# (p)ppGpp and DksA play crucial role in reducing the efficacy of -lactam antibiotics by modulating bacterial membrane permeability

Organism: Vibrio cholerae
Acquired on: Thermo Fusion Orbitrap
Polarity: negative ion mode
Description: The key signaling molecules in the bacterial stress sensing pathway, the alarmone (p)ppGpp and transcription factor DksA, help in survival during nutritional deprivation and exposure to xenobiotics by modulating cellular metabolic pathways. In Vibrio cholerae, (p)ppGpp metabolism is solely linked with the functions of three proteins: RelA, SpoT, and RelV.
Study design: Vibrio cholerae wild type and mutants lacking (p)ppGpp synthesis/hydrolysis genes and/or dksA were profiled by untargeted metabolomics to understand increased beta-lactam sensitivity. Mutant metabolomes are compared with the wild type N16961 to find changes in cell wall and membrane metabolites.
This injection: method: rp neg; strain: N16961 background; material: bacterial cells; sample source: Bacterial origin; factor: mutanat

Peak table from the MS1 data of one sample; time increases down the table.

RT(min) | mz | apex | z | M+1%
7.99 | 168.030 | 1.2e4 | - | -
7.99 | 304.914 | 1.0e4 | - | -
7.99 | 242.990 | 9.5e3 | - | -
7.99 | 224.999 | 9.3e3 | - | -
7.99 | 476.875 | 6.2e3 | - | -
7.99 | 325.988 | 5.1e3 | - | -
7.99 | 169.087 | 4.6e3 | - | -
8.02 | 289.012 | 1.2e4 | - | -
8.02 | 185.082 | 1.1e4 | - | -
8.02 | 227.093 | 8.2e3 | - | -
8.02 | 447.919 | 6.9e3 | - | -
8.02 | 267.010 | 6.0e3 | - | -
8.02 | 315.878 | 5.8e3 | - | -
8.02 | 272.912 | 5.4e3 | - | -
8.02 | 169.008 | 5.1e3 | - | -
8.02 | 225.016 | 4.9e3 | - | -
8.02 | 456.862 | 3.9e3 | - | -
8.05 | 193.009 | 9.4e3 | - | -
8.05 | 381.868 | 6.6e3 | - | -
8.05 | 249.905 | 5.1e3 | - | -
8.05 | 667.859 | 4.1e3 | - | -
8.08 | 223.020 | 1.9e4 | - | -
8.08 | 90.993 | 1.4e4 | - | -
8.08 | 152.997 | 1.4e4 | - | -
8.08 | 216.993 | 1.3e4 | - | -
8.08 | 221.004 | 1.1e4 | - | -
8.08 | 521.855 | 7.7e3 | - | -
8.08 | 264.935 | 7.3e3 | - | -
8.08 | 382.998 | 4.8e3 | - | -
8.11 | 175.969 | 1.8e4 | - | -
8.11 | 153.056 | 1.6e4 | - | -
8.11 | 197.046 | 1.6e4 | - | -
8.11 | 277.995 | 1.1e4 | - | -
8.11 | 162.999 | 1.0e4 | - | -
8.14 | 395.909 | 2.5e4 | - | -
8.14 | 183.005 | 2.5e4 | - | -
8.14 | 91.014 | 1.6e4 | - | -
8.14 | 236.979 | 1.4e4 | - | -
8.14 | 317.007 | 1.1e4 | - | -
8.14 | 173.003 | 9.2e3 | - | -
8.14 | 228.964 | 7.5e3 | - | -
8.14 | 187.934 | 6.9e3 | - | -
8.14 | 188.933 | 5.0e3 | - | -
8.14 | 656.885 | 4.9e3 | - | -
8.14 | 117.919 | 4.6e3 | - | -
8.14 | 150.999 | 4.5e3 | - | -
8.17 | 297.135 | 2.0e4 | - | -
8.17 | 230.987 | 1.3e4 | - | -
8.17 | 148.950 | 1.3e4 | - | -
8.17 | 352.988 | 1.1e4 | - | -
8.17 | 361.970 | 5.7e3 | - | -
8.17 | 343.979 | 5.5e3 | - | -
8.20 | 211.000 | 2.5e4 | - | -
8.20 | 286.996 | 2.1e4 | - | -
8.20 | 208.937 | 1.6e4 | - | -
8.20 | 207.005 | 1.4e4 | - | -
8.20 | 292.006 | 1.2e4 | - | -
8.20 | 254.990 | 9.3e3 | - | -
8.20 | 103.976 | 7.6e3 | - | -
8.20 | 224.979 | 7.0e3 | - | -
8.20 | 468.897 | 6.7e3 | - | -
8.20 | 438.874 | 5.9e3 | - | -
8.23 | 271.001 | 2.6e4 | - | -
8.23 | 334.998 | 1.5e4 | - | -
8.23 | 193.051 | 1.1e4 | - | -
8.23 | 90.995 | 9.0e3 | - | -
8.23 | 229.010 | 8.8e3 | - | -
8.23 | 400.910 | 7.4e3 | - | -
8.23 | 480.886 | 6.4e3 | - | -
8.23 | 173.926 | 5.9e3 | - | -
8.23 | 127.001 | 5.8e3 | - | -
8.23 | 385.939 | 5.4e3 | - | -
8.23 | 159.986 | 5.0e3 | - | -
8.23 | 128.950 | 4.6e3 | - | -
8.26 | 257.006 | 1.0e4 | - | -
8.26 | 302.991 | 9.6e3 | - | -
8.26 | 237.036 | 9.1e3 | - | -
8.26 | 572.852 | 8.9e3 | - | -
8.26 | 316.875 | 8.0e3 | - | -
8.26 | 164.035 | 8.0e3 | - | -
8.26 | 453.868 | 7.6e3 | - | -
8.26 | 329.007 | 7.3e3 | - | -
8.26 | 154.933 | 7.0e3 | - | -
8.26 | 235.020 | 5.3e3 | - | -
8.26 | 264.994 | 5.1e3 | - | -
8.29 | 259.934 | 3.4e4 | - | -
8.29 | 531.884 | 1.4e4 | - | -
8.29 | 248.999 | 9.5e3 | - | -
8.29 | 146.983 | 8.1e3 | - | -
8.29 | 317.892 | 8.1e3 | - | -
8.29 | 321.997 | 6.6e3 | - | -
8.29 | 213.016 | 6.5e3 | - | -
8.29 | 230.900 | 6.3e3 | - | -
8.29 | 372.994 | 5.3e3 | - | -
8.32 | 293.007 | 3.1e4 | - | -
8.32 | 91.012 | 1.1e4 | - | -
8.32 | 227.967 | 7.9e3 | - | -
8.32 | 305.007 | 6.9e3 | - | -
8.32 | 447.130 | 6.8e3 | - | -
8.32 | 205.029 | 6.0e3 | - | -
8.32 | 589.842 | 6.0e3 | - | -
8.35 | 309.997 | 2.8e4 | - | -
8.35 | 291.986 | 1.1e4 | - | -
8.38 | 301.012 | 1.5e4 | - | -
8.38 | 91.014 | 1.5e4 | - | -
8.38 | 243.124 | 1.3e4 | - | -
8.38 | 261.017 | 1.2e4 | - | -
8.38 | 269.006 | 1.1e4 | - | -
8.38 | 219.005 | 8.8e3 | - | -
8.38 | 422.991 | 8.6e3 | - | -
8.38 | 325.988 | 8.5e3 | - | -
8.38 | 178.949 | 8.2e3 | - | -
8.38 | 225.016 | 7.7e3 | - | -
8.38 | 164.957 | 5.0e3 | - | -
8.41 | 304.987 | 3.2e4 | - | -
8.41 | 206.989 | 3.1e4 | - | -
8.41 | 204.989 | 2.2e4 | - | -
8.41 | 208.984 | 2.2e4 | - | -
8.41 | 282.941 | 1.0e4 | - | -
8.41 | 282.978 | 9.5e3 | - | -
8.41 | 324.012 | 8.5e3 | - | -
8.41 | 364.988 | 7.4e3 | - | -
8.41 | 198.932 | 7.1e3 | - | -
8.41 | 283.021 | 6.9e3 | - | -
8.41 | 192.959 | 6.6e3 | - | -
8.41 | 201.113 | 6.0e3 | - | -
8.44 | 268.985 | 3.4e4 | - | -
8.44 | 319.003 | 2.7e4 | - | -
8.44 | 354.003 | 1.2e4 | - | -
8.44 | 272.981 | 1.1e4 | - | -
8.44 | 198.923 | 6.6e3 | - | -
8.46 | 333.018 | 2.2e4 | - | -
8.46 | 255.922 | 1.9e4 | - | -
8.46 | 263.012 | 1.8e4 | - | -
8.46 | 233.004 | 1.2e4 | - | -
8.46 | 91.015 | 1.0e4 | - | -
8.46 | 315.028 | 9.8e3 | - | -
8.46 | 462.879 | 9.6e3 | - | -
8.46 | 331.023 | 9.2e3 | - | -
8.46 | 288.937 | 8.3e3 | - | -
8.46 | 324.017 | 7.2e3 | - | -
8.49 | 164.927 | 2.8e4 | - | -
8.49 | 227.011 | 1.7e4 | - | -
8.49 | 186.999 | 1.6e4 | - | -
8.49 | 418.916 | 1.6e4 | - | -
8.49 | 205.009 | 1.4e4 | - | -
8.49 | 155.010 | 8.9e3 | - | -
8.49 | 361.013 | 8.6e3 | - | -
8.49 | 345.018 | 7.9e3 | - | -
8.49 | 437.007 | 7.8e3 | - | -
8.49 | 204.925 | 7.5e3 | - | -
8.49 | 395.035 | 7.4e3 | - | -
8.49 | 424.912 | 6.4e3 | - | -
8.52 | 255.026 | 2.2e4 | - | -
8.52 | 391.897 | 1.9e4 | - | -
8.52 | 360.239 | 1.6e4 | - | -
8.52 | 363.029 | 8.0e3 | - | -
8.52 | 185.911 | 7.1e3 | - | -
8.55 | 190.994 | 2.3e4 | - | -
8.55 | 274.996 | 2.2e4 | - | -
8.55 | 300.902 | 1.5e4 | - | -
8.55 | 253.011 | 1.3e4 | - | -
8.55 | 285.017 | 1.3e4 | - | -
8.55 | 292.011 | 9.0e3 | - | -
8.55 | 346.997 | 7.1e3 | - | -
8.55 | 419.016 | 5.9e3 | - | -
8.58 | 288.992 | 2.9e4 | - | -
8.58 | 286.976 | 2.5e4 | - | -
8.58 | 307.003 | 2.4e4 | - | -
8.58 | 447.130 | 2.0e4 | - | -
8.58 | 321.018 | 1.7e4 | - | -
8.58 | 243.006 | 1.6e4 | - | -
8.58 | 92.928 | 1.4e4 | - | -
8.58 | 327.992 | 1.3e4 | - | -
8.58 | 444.891 | 8.7e3 | - | -
8.58 | 284.981 | 8.7e3 | - | -
8.58 | 269.042 | 7.9e3 | - | -
8.58 | 367.907 | 6.9e3 | - | -
8.58 | 476.875 | 5.7e3 | - | -
8.61 | 236.996 | 2.4e4 | - | -
8.61 | 325.013 | 2.0e4 | - | -
8.61 | 257.002 | 2.0e4 | - | -
8.61 | 287.033 | 1.7e4 | - | -
8.61 | 174.999 | 1.7e4 | - | -
8.61 | 170.987 | 1.3e4 | - | -
8.61 | 249.964 | 9.4e3 | - | -
8.61 | 159.007 | 8.4e3 | - | -
8.64 | 269.002 | 2.2e4 | - | -
8.64 | 152.035 | 2.1e4 | - | -
8.64 | 368.890 | 1.8e4 | - | -
8.64 | 195.005 | 1.2e4 | - | -
8.64 | 436.877 | 1.2e4 | - | -
8.64 | 343.979 | 9.9e3 | - | -
8.64 | 163.040 | 5.9e3 | - | -
8.67 | 159.103 | 2.4e4 | - | -
8.67 | 317.023 | 1.7e4 | - | -
8.67 | 413.026 | 1.2e4 | - | -
8.67 | 371.994 | 9.1e3 | - | -
8.67 | 408.887 | 9.1e3 | - | -
8.67 | 113.926 | 8.5e3 | - | -
